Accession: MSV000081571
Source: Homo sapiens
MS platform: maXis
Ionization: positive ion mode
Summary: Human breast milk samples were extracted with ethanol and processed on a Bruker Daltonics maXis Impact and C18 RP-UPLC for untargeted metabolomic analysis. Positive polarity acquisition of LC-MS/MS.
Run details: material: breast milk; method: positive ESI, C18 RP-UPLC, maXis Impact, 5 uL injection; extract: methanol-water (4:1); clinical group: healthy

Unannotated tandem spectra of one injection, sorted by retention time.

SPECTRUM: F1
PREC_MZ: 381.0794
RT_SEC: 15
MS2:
169.0505: 26
204.0867: 29
381.0794: 1000

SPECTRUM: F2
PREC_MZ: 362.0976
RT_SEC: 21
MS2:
97.0316: 396
182.0325: 711
191.0389: 956
200.0430: 333
201.0054: 393
219.0188: 559
237.0302: 317
261.0262: 716
272.0697: 337
279.0392: 1000

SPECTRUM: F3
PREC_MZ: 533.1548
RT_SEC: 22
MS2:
182.0338: 185
191.0390: 331
200.0429: 232
263.0593: 334
272.0642: 465
279.0394: 122
281.0712: 253
321.0496: 205
353.0919: 429
362.0969: 1000

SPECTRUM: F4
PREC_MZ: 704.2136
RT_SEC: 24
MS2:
163.0600: 121
204.0864: 46
325.1127: 57
353.0915: 43
362.0965: 309
365.1052: 1000
366.1078: 65

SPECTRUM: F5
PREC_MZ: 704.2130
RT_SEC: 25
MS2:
145.0499: 46
163.0602: 134
325.1135: 49
353.0917: 59
362.0968: 314
365.1057: 1000
366.1095: 65

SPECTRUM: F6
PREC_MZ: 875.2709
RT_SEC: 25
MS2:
362.0967: 1000
363.0985: 56
533.1548: 112
533.6540: 65

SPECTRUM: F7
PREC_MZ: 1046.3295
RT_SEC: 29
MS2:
163.0606: 74
325.1109: 95
343.1284: 54
362.0972: 1000
363.0972: 100
365.1037: 184
533.1549: 335
533.6574: 197
534.1584: 80

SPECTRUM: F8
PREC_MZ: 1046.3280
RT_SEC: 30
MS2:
325.1156: 72
362.0970: 1000
363.1008: 102
365.1074: 154
533.1543: 379
533.6558: 130

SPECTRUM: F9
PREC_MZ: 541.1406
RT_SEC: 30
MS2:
145.0493: 149
174.9700: 204
234.9859: 137
277.0014: 1000
278.9986: 144
279.0402: 182
295.0114: 285
379.0312: 314
380.0321: 134
397.0399: 400

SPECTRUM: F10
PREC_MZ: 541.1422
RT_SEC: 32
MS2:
145.0504: 189
234.9919: 167
271.0417: 137
277.0008: 1000
295.0116: 207
320.0162: 122
337.0220: 230
349.0239: 152
379.0312: 389
397.0381: 319

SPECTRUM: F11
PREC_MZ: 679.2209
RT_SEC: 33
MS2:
337.1024: 115
365.1046: 1000
366.1093: 192
367.1094: 77

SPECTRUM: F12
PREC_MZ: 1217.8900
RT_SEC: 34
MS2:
343.1203: 132
362.0967: 1000
363.0975: 91
365.1149: 103
366.1406: 145
533.1573: 907
533.6600: 282
534.1551: 215
704.2082: 108
876.2946: 198

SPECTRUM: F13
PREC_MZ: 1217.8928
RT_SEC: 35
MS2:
163.0647: 63
168.0669: 67
325.1163: 101
362.0979: 1000
365.1014: 312
366.1331: 93
533.1559: 749
533.6559: 367
876.3009: 158
877.3010: 95

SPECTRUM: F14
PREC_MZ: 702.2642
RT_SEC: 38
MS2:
145.0493: 137
163.0607: 281
272.0643: 93
281.0708: 60
325.1124: 163
353.0932: 126
362.0970: 1000
363.0953: 57
365.1026: 187

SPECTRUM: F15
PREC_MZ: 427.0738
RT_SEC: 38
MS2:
142.9970: 138
152.9852: 159
158.9950: 225
185.0140: 105
201.0025: 214
207.0181: 150
261.0290: 779
279.0399: 1000
297.0528: 115
321.0518: 108

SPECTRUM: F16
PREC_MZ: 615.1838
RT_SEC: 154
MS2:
301.0723: 164
337.1040: 1000
338.1075: 151
339.1149: 47

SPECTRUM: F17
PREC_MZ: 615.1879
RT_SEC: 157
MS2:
301.0717: 263
337.1041: 1000
337.1855: 70
338.1125: 260
345.0491: 59
352.8677: 55
398.9561: 61
408.3510: 68
457.7009: 85
495.0067: 59

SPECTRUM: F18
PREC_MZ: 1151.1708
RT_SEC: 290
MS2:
183.1475: 511
211.1436: 825
226.1179: 1000
268.1659: 465
340.1609: 577
367.2367: 430
410.2401: 576
473.2378: 392
584.3067: 577
584.8047: 460

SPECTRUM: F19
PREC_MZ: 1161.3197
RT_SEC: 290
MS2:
183.1486: 711
211.1452: 795
226.1189: 1000
268.1641: 618
318.1417: 395
340.1626: 453
340.1829: 365
410.2394: 649
578.3058: 480
619.8220: 473

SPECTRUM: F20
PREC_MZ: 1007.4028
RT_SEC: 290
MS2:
183.1500: 507
211.1443: 669
217.1341: 408
226.1190: 1000
233.1287: 339
268.1675: 339
410.2444: 401
473.2425: 348
584.3073: 403
942.5005: 300

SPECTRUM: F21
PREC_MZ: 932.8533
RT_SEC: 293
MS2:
169.0980: 296
183.1526: 394
211.1427: 418
226.1174: 1000
261.1223: 344
268.1647: 356
340.1781: 307
410.2372: 316
453.2445: 265
473.2380: 252

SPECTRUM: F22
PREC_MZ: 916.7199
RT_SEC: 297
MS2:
183.1497: 526
197.1276: 243
198.1225: 248
211.1419: 578
226.1174: 1000
323.1700: 275
354.1766: 399
436.2565: 234
507.2210: 203
624.3734: 242

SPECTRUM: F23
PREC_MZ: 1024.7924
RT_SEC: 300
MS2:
183.1482: 414
198.1213: 209
211.1445: 586
226.1181: 1000
227.1152: 189
245.1263: 174
323.1715: 290
354.1741: 195
436.2557: 159
453.2438: 159

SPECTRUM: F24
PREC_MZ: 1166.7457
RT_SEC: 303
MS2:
183.1489: 525
211.1427: 576
226.1177: 1000
323.1712: 381
436.2534: 541
511.2848: 263
598.2996: 348
640.3818: 435
1059.6174: 292
1143.6503: 264

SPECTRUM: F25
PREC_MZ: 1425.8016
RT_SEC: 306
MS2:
183.1474: 366
211.1443: 293
226.1178: 1000
323.1722: 351
327.1657: 214
436.2564: 596
511.2885: 223
598.2982: 291
624.3704: 312
640.3736: 204

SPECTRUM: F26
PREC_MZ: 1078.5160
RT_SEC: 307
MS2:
115.0877: 172
183.1478: 327
211.1441: 382
226.1178: 1000
323.1713: 188
354.1730: 205
453.2411: 172
511.2863: 168
598.3091: 250
624.3674: 208

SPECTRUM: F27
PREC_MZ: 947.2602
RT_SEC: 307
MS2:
115.0857: 240
183.1491: 524
198.1232: 249
211.1451: 281
226.1193: 1000
227.1037: 202
245.1276: 188
323.1731: 289
339.1987: 214
340.1636: 223

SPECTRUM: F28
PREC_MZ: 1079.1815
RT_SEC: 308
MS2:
183.1498: 612
198.1232: 468
211.1432: 406
226.1180: 1000
226.1538: 325
323.1707: 356
354.1755: 311
436.2546: 561
452.2855: 304
624.3760: 387

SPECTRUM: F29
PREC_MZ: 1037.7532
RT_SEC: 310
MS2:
183.1488: 344
198.1230: 206
226.1181: 1000
227.1185: 224
323.1711: 254
354.1791: 192
436.2504: 205
453.2397: 249
473.2414: 195
566.3240: 214

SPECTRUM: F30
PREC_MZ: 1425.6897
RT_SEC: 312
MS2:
115.0860: 274
136.0756: 300
183.1541: 272
211.1441: 333
226.1187: 1000
226.1583: 256
436.2545: 972
437.2559: 243
598.2971: 242
1059.6178: 248
